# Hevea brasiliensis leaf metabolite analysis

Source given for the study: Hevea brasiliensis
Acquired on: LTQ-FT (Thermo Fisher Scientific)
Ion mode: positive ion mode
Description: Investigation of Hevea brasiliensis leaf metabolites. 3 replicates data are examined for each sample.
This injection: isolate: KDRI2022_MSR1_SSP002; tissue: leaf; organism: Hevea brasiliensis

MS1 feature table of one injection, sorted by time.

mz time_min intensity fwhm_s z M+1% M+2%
377.042 18.73 3.2e4 8 - - -
309.998 18.77 4.6e4 31 - - -
377.042 18.83 2.4e4 10 - - -
380.032 19.00 3.7e4 8 - - -
377.042 19.03 3.0e4 10 - - -
309.998 19.10 3.7e4 11 1 15 -
235.181 19.14 7.4e4 8 1 16 -
380.032 19.21 4.0e4 14 - - -
377.042 19.21 2.7e4 19 - - -
235.181 19.24 7.9e4 39 - - -
377.042 19.48 3.1e4 12 - - -
235.181 19.65 6.5e4 8 - - -
235.177 19.82 3.8e4 22 - - -
377.042 19.82 2.5e4 16 - - -
235.181 19.92 8.3e4 55 - - -
380.032 19.92 4.6e4 53 1 18 13
309.998 19.92 4.3e4 79 1 12 33
609.272 19.92 3.5e4 801 - - -
308.001 19.95 3.6e4 8 1 23 -
235.181 20.02 6.2e4 8 - - -
376.038 20.16 1.4e5 28 1 19 2
235.181 20.29 7.3e4 28 - - -
380.032 20.29 3.7e4 16 - - -
235.181 20.49 9.4e4 8 1 13 -
380.032 20.49 4.9e4 10 1 22 -
376.029 20.49 3.6e4 307 - - -
377.042 20.49 3.5e4 18 - - -
386.202 20.49 2.6e4 10 - - -
379.039 20.49 2.4e4 20 1 9 46
380.032 20.77 3.8e4 12 - - -
377.042 20.80 2.5e4 30 - - -
380.032 20.87 3.6e4 9 - - -
205.097 20.95 3.7e4 10 - - -
235.181 20.98 7.7e4 26 1 18 -
235.177 20.98 3.6e4 24 - - -
380.032 21.01 4.4e4 15 - - -
309.998 21.10 3.3e4 10 - - -
308.001 21.30 3.2e4 8 - - -
380.032 21.33 4.6e4 18 - - -
309.998 21.33 4.3e4 12 - - -
235.181 21.37 8.5e4 16 - - -
391.157 21.50 2.5e4 8 1 34 -
309.998 21.80 3.1e4 16 - - -
235.181 21.83 7.9e4 22 - - -
579.150 21.96 1.3e5 13 1 29 5
376.038 22.05 1.7e5 110 1 17 -
235.181 22.05 9.2e4 73 1 16 -
380.032 22.05 4.7e4 14 - - -
309.998 22.09 4.2e4 33 1 10 -
377.042 22.22 3.2e4 22 - - -
309.998 22.35 4.2e4 26 - - -
235.181 22.46 8.3e4 8 - - -
380.032 22.46 4.5e4 14 - - -
380.032 22.66 3.5e4 13 - - -
376.038 22.77 1.7e5 34 1 18 -
380.032 22.77 4.5e4 23 1 21 10
309.998 22.77 4.0e4 35 - - -
376.038 22.90 1.5e5 15 - - -
773.214 22.97 2.4e4 10 1 47 -
380.032 23.15 4.8e4 10 1 24 -
579.150 23.25 1.5e5 14 1 25 5
235.181 23.28 7.5e4 7 - - -
339.108 23.34 2.4e4 13 1 25 -
235.181 23.41 6.7e4 8 - - -
395.131 23.41 2.7e4 12 1 15 -
439.158 23.47 5.8e4 11 - - -
379.039 23.47 2.3e4 34 - - -
309.998 23.67 4.2e4 44 1 13 -
377.042 23.67 3.3e4 36 - - -
235.181 23.70 9.3e4 8 1 12 -
867.215 23.70 3.4e4 17 1 47 16
235.181 23.92 7.7e4 8 1 19 -
380.032 23.99 5.1e4 10 1 19 11
609.272 23.99 3.3e4 205 - - -
376.038 24.02 1.7e5 48 - - -
235.181 24.05 7.4e4 7 - - -
380.032 24.08 4.5e4 7 - - -
309.999 24.11 3.5e4 12 - - -
291.086 24.17 9.2e4 10 1 13 -
705.203 24.17 3.7e4 7 1 29 -
415.124 24.17 2.9e4 9 - - -
377.085 24.20 8.9e4 13 1 13 -
372.129 24.20 3.8e4 11 1 22 -
355.102 24.26 9.5e4 15 1 13 -
376.038 24.46 1.3e5 10 - - -
376.038 24.57 1.8e5 8 1 20 -
380.032 24.57 5.1e4 32 - - -
309.998 24.57 4.0e4 22 - - -
509.174 24.57 4.0e4 8 - - -
757.220 24.60 2.6e4 8 - - -
309.998 24.69 4.1e4 32 - - -
376.038 24.90 1.5e5 25 - - -
309.998 25.08 3.7e4 11 - - -
376.038 25.12 1.7e5 60 1 18 2
235.181 25.12 9.8e4 46 1 15 -
380.032 25.15 4.9e4 30 1 19 13
235.181 25.29 7.1e4 8 1 15 -
393.079 25.43 3.0e4 14 1 18 -
309.998 25.56 4.4e4 17 1 12 -
561.194 25.56 4.1e4 10 1 22 -
235.181 25.70 8.5e4 8 - - -
380.032 25.81 4.9e4 33 1 17 -
451.124 25.91 3.3e4 10 1 20 -
404.228 25.91 2.3e4 10 - - -
409.111 26.06 5.4e4 12 1 20 -
561.194 26.06 3.0e4 13 1 21 -
380.032 26.09 5.4e4 10 1 21 11
235.181 26.11 9.6e4 51 1 15 -
235.177 26.11 4.9e4 46 - - -
309.998 26.11 4.6e4 37 1 11 8
376.038 26.14 2.0e5 11 1 17 -
308.001 26.14 5.8e4 67 - - -
405.173 26.14 5.4e4 13 1 13 -
400.218 26.14 3.2e4 9 - - -
376.038 26.30 1.6e5 11 - - -
380.032 26.46 5.3e4 13 - - -
376.038 26.49 1.7e5 8 1 20 2
235.181 26.55 6.7e4 7 - - -
376.035 26.68 2.9e4 408 - - -
379.039 26.68 2.7e4 36 - - -
455.249 26.81 2.4e4 9 - - -
235.181 26.87 1.2e5 142 1 2 -
561.194 26.90 1.1e5 10 1 21 3
556.239 26.90 4.6e4 10 1 28 -
235.181 26.98 7.9e4 8 - - -
380.032 27.09 4.6e4 12 - - -
411.199 27.12 2.5e4 10 1 20 -
379.039 27.19 2.4e4 20 - - -
561.194 27.37 1.2e5 11 1 21 4
556.239 27.37 6.1e4 11 1 30 -
309.998 27.43 4.6e4 63 - - -
376.038 27.46 2.0e5 28 - - -
563.210 27.46 3.1e4 9 1 18 -
309.999 27.50 3.4e4 11 - - -
380.032 27.59 5.3e4 8 1 22 12
376.029 27.62 4.5e4 480 - - -
377.042 27.62 3.7e4 80 - - -
379.039 27.62 2.6e4 23 - - -
469.354 27.62 2.6e4 84 - - -
235.181 27.65 8.7e4 8 1 20 -
380.032 27.75 5.1e4 33 - - -
376.038 27.78 1.7e5 35 - - -
235.181 27.78 8.2e4 8 - - -
561.194 27.82 2.6e4 16 1 20 -
579.150 28.08 3.4e4 11 1 23 -
309.999 28.11 3.6e4 7 1 14 -
235.181 28.23 7.7e4 8 - - -
380.032 28.26 4.8e4 17 - - -
376.038 28.29 1.7e5 7 1 19 2
409.184 28.35 4.3e4 11 1 31 -
404.228 28.35 3.1e4 9 1 20 -
379.039 28.35 2.4e4 32 - - -
380.032 28.54 5.0e4 8 - - -
591.205 28.57 1.5e5 12 1 22 4
586.250 28.57 8.3e4 12 1 37 -
551.213 28.57 5.6e4 10 1 29 -
309.998 28.57 4.3e4 29 - - -
235.181 28.67 8.6e4 10 - - -
380.032 28.67 4.9e4 30 1 21 12
376.039 28.71 1.5e5 8 1 2 -
621.216 28.74 4.2e4 22 - - -
616.260 28.74 2.5e4 22 - - -
235.181 28.81 1.2e5 53 1 15 -
235.177 28.81 5.9e4 12 - - -
377.042 28.81 4.1e4 35 - - -
379.039 28.81 2.8e4 24 - - -
309.998 28.84 5.6e4 36 1 12 38
376.038 29.62 1.8e5 24 - - -
309.998 29.65 4.7e4 26 1 13 35
379.039 29.65 2.5e4 13 - - -
235.181 29.68 1.1e5 27 1 13 -
591.205 29.72 1.2e5 13 1 23 4
586.250 29.72 5.3e4 11 1 33 -
309.998 29.72 5.0e4 7 1 12 33
380.032 29.84 5.7e4 20 1 19 -
379.039 29.84 2.7e4 11 - - -
469.354 29.84 2.4e4 46 1 37 -
235.181 29.87 1.0e5 8 - - -
271.188 29.90 2.4e4 35 - - -
235.178 29.93 4.6e4 15 1 27 -
235.181 30.02 8.4e4 11 1 14 -
380.032 30.02 4.5e4 11 - - -
235.181 30.15 1.0e5 19 - - -
379.039 30.15 2.8e4 19 - - -
316.564 30.27 3.5e4 6 - - -
611.161 30.30 1.2e6 9 1 38 5
633.143 30.30 5.7e5 13 1 21 6
611.136 30.30 2.3e5 9 1 34 5
630.135 30.30 1.5e5 9 2 62 -
633.116 30.30 1.2e5 11 1 20 4
1243.299 30.30 1.1e5 8 1 65 22
1221.316 30.30 6.1e4 8 1 60 25
380.032 30.30 5.0e4 6 - - -
305.581 30.30 4.4e4 9 2 21 -
316.572 30.30 3.2e4 13 - - -
305.574 30.30 3.1e4 9 2 60 -
935.213 30.30 3.0e4 8 2 117 -
630.108 30.30 2.8e4 8 2 55 -
271.188 30.30 2.5e4 15 - - -
306.082 30.30 2.4e4 11 - - -
345.571 30.32 9.6e4 13 - - -
695.114 30.32 5.0e4 13 1 27 -
633.157 30.32 3.7e4 11 1 19 85
380.032 30.52 5.7e4 43 - - -
379.039 30.52 2.7e4 12 - - -
235.181 30.65 9.7e4 9 - - -
538.229 30.65 9.1e4 11 1 18 4
543.184 30.65 7.6e4 11 1 23 -
503.191 30.65 6.6e4 11 1 22 -
545.200 30.65 2.5e4 11 1 29 -
469.354 30.88 2.4e4 34 1 30 -
522.197 30.91 4.2e4 9 - - -
379.039 30.91 2.6e4 33 1 12 -
235.181 30.94 1.1e5 48 - - -
573.195 31.03 5.9e4 11 1 26 -
235.181 31.06 8.8e4 7 - - -
568.239 31.06 4.2e4 13 1 29 -
533.202 31.06 2.9e4 11 1 24 -
377.042 31.19 4.1e4 32 - - -
235.181 31.44 9.2e4 7 - - -
308.001 31.63 4.6e4 9 - - -
309.998 31.69 5.1e4 23 1 12 34
379.039 31.69 2.5e4 39 - - -
235.181 31.72 1.2e5 84 - - -
380.032 31.72 5.5e4 55 1 23 12
309.998 31.75 4.4e4 9 1 13 39
465.103 31.81 2.1e5 10 1 16 3
487.085 31.84 1.5e5 14 1 19 -
465.088 31.84 2.9e4 10 1 25 -
293.055 31.84 2.5e4 12 2 26 -
309.998 31.89 3.6e4 7 - - -
235.181 31.92 8.6e4 8 1 16 -
379.039 32.12 2.8e4 42 - - -
469.354 32.12 2.4e4 15 - - -
377.042 32.33 3.7e4 10 - - -
595.166 32.46 3.7e5 12 1 41 4
337.573 32.46 3.9e4 7 2 43 -
617.138 32.46 3.5e4 12 1 21 -
617.148 32.49 2.8e5 9 1 25 5
595.142 32.49 6.2e4 9 1 37 5
617.123 32.49 4.4e4 9 1 20 -
377.042 32.49 4.0e4 12 - - -
595.178 32.49 3.6e4 8 1 21 45
235.181 32.79 1.1e5 31 - - -
538.228 32.79 5.8e4 12 1 21 -
543.184 32.79 4.1e4 12 1 25 10
625.177 32.83 2.3e4 12 - - -
551.103 32.86 3.4e4 12 1 30 -
309.998 32.89 3.9e4 12 1 16 -
380.032 33.05 5.0e4 21 - - -
379.039 33.05 2.8e4 27 - - -
376.038 33.21 2.0e5 60 1 19 -
603.206 33.21 1.4e5 13 1 26 -
598.250 33.21 1.3e5 13 1 22 -
419.170 33.21 3.5e4 8 1 29 -
603.181 33.21 3.0e4 13 1 23 -
380.032 33.24 5.1e4 19 1 22 12
469.354 33.24 2.5e4 73 1 30 -
667.298 33.28 2.4e4 11 1 37 -
377.042 33.35 3.0e4 10 - - -
235.181 33.45 9.0e4 8 - - -
379.039 33.54 2.7e4 13 - - -
271.188 33.54 2.5e4 53 - - -
380.032 33.67 5.3e4 15 1 22 -
309.998 33.70 4.7e4 7 - - -
377.042 33.70 3.4e4 16 - - -
379.039 33.70 2.3e4 9 - - -
388.233 33.76 3.4e4 14 1 19 -
393.189 33.78 6.4e4 12 1 22 -
371.207 33.78 3.7e4 10 1 28 -
235.181 33.84 1.2e5 104 - - -
309.998 33.93 4.9e4 75 - - -
769.269 33.96 3.0e4 11 1 37 -
764.313 33.96 2.8e4 11 1 31 -
729.276 33.96 2.7e4 13 1 41 -
380.032 34.02 6.2e4 15 - - -
377.042 34.02 3.9e4 27 - - -
449.108 34.05 6.1e4 10 1 21 -
471.090 34.05 4.9e4 10 1 22 -
378.035 34.31 1.8e5 990 1 17 -
610.285 34.31 1.4e5 705 - - -
235.181 34.31 1.1e5 13 - - -
376.029 34.31 5.0e4 313 - - -
378.026 34.31 3.9e4 1212 - - -
380.032 34.53 4.8e4 7 - - -
377.042 34.65 3.8e4 21 - - -
379.039 34.85 2.9e4 34 - - -
376.038 34.95 2.3e5 127 1 17 -
380.032 34.95 5.4e4 36 - - -
376.029 34.95 5.2e4 277 - - -
748.264 34.95 3.7e4 12 1 43 -
535.109 34.95 3.5e4 6 - - -
1034.554 35.05 3.0e4 8 - - -
528.772 35.05 2.3e4 8 - - -
829.291 35.19 2.1e5 9 1 34 9
824.335 35.19 2.0e5 9 1 35 9
235.181 35.19 1.4e5 9 - - -
627.244 35.19 1.2e5 9 1 27 -
824.319 35.19 7.7e4 9 1 31 -
829.274 35.19 7.4e4 9 1 35 -
824.290 35.19 6.2e4 9 1 37 -
829.245 35.19 5.8e4 9 1 40 -
309.998 35.19 5.1e4 39 - - -
377.042 35.19 3.9e4 18 - - -
443.644 35.19 3.7e4 7 - - -
769.269 35.23 3.1e4 14 1 36 -
764.313 35.23 2.7e4 14 1 34 -
379.039 35.23 2.6e4 11 - - -
271.188 35.23 2.5e4 41 - - -
235.181 35.34 1.1e5 9 - - -
799.280 35.34 3.5e4 11 1 37 -
794.324 35.34 3.2e4 11 1 39 -
235.181 35.52 1.0e5 9 1 21 -
379.039 35.56 2.7e4 22 - - -
764.314 35.59 3.6e4 10 - - -
769.269 35.59 3.4e4 10 1 52 -
376.038 35.66 2.4e5 8 1 21 2
235.181 35.66 1.4e5 61 - - -
379.039 35.66 2.9e4 39 - - -
271.188 35.66 2.7e4 51 - - -
811.921 35.66 2.3e4 43 - - -
376.038 35.76 1.9e5 14 - - -
380.032 35.76 5.2e4 30 - - -
235.181 35.87 1.1e5 8 1 19 -
810.902 36.00 3.9e4 510 - - -
376.038 36.04 1.8e5 8 1 22 -
671.161 36.04 9.9e4 8 - - -
693.144 36.04 3.2e4 8 - - -
671.151 36.04 2.6e4 8 - - -
439.254 36.14 3.1e4 8 - - -
641.151 36.20 2.8e4 10 - - -
447.220 36.20 2.6e4 8 - - -
376.038 36.24 2.0e5 25 1 18 -
235.181 36.24 1.3e5 39 - - -
309.998 36.24 5.0e4 41 - - -
442.265 36.24 3.0e4 10 - - -
380.032 36.55 5.3e4 12 1 22 -
377.042 36.55 3.9e4 12 - - -
379.039 36.55 2.8e4 31 - - -
236.184 36.55 2.4e4 61 - - -
309.998 36.58 4.7e4 19 - - -
235.181 36.69 1.1e5 8 - - -
810.400 36.72 4.5e4 392 - - -
378.032 36.72 2.8e4 1263 - - -
309.998 36.75 4.7e4 16 1 15 38
235.181 36.82 1.5e5 33 - - -
655.166 36.89 4.4e4 8 1 40 -
379.039 36.93 2.9e4 12 - - -
271.188 36.93 2.7e4 48 - - -
376.038 36.96 1.9e5 14 1 22 -
607.215 36.96 9.5e4 7 1 32 -
602.260 36.96 3.3e4 7 - - -
549.212 36.96 2.5e4 5 - - -
379.039 37.16 2.8e4 15 - - -
309.998 37.19 5.1e4 9 - - -
610.260 37.19 2.7e4 1293 - - -
376.038 37.24 2.0e5 15 - - -
380.032 37.24 5.4e4 13 1 19 -
607.216 37.34 4.9e4 9 1 35 -
235.181 37.54 1.5e5 40 - - -
633.293 37.54 9.7e4 10 1 29 6
379.039 37.54 2.5e4 18 - - -
655.274 37.54 2.4e4 10 1 53 -
309.998 37.57 5.2e4 26 - - -
380.032 37.77 5.8e4 29 - - -
667.236 37.97 3.6e4 8 1 22 -
376.038 38.18 1.6e5 12 - - -
380.032 38.18 5.1e4 14 - - -
833.301 38.21 4.1e4 10 1 55 13
609.281 38.30 3.6e5 764 - - -
376.038 38.30 2.0e5 10 1 19 7
810.416 38.30 1.5e5 213 2 90 -
235.181 38.30 1.3e5 77 1 17 -
609.256 38.30 6.2e4 1144 - - -
309.998 38.30 5.5e4 27 1 13 -
810.373 38.30 3.7e4 371 2 87 -
379.039 38.30 2.9e4 40 - - -
1118.724 38.30 2.9e4 87 - - -
235.181 38.37 1.4e5 8 1 16 -
469.354 38.37 3.4e4 151 1 32 -
607.216 38.40 4.4e4 12 1 32 -
376.038 38.49 1.7e5 11 - - -
833.301 38.56 3.7e4 10 1 50 14
376.038 38.66 1.7e5 8 1 22 -
308.001 38.66 6.4e4 28 - - -
380.032 38.66 4.6e4 10 - - -
379.039 38.66 2.4e4 29 - - -
235.181 38.73 1.2e5 7 1 18 -
811.420 38.95 6.3e4 429 - - -
380.032 38.95 5.6e4 43 - - -
469.354 38.95 3.2e4 97 - - -
376.038 38.99 1.9e5 38 1 19 2
379.039 38.99 2.4e4 14 - - -
235.181 39.09 1.1e5 8 - - -
379.039 39.19 2.4e4 8 - - -
309.998 39.32 4.5e4 16 1 14 -
308.001 39.36 4.3e4 12 - - -
376.038 39.63 1.6e5 27 1 18 -
235.181 39.70 1.1e5 8 - - -
235.181 39.88 1.0e5 8 - - -
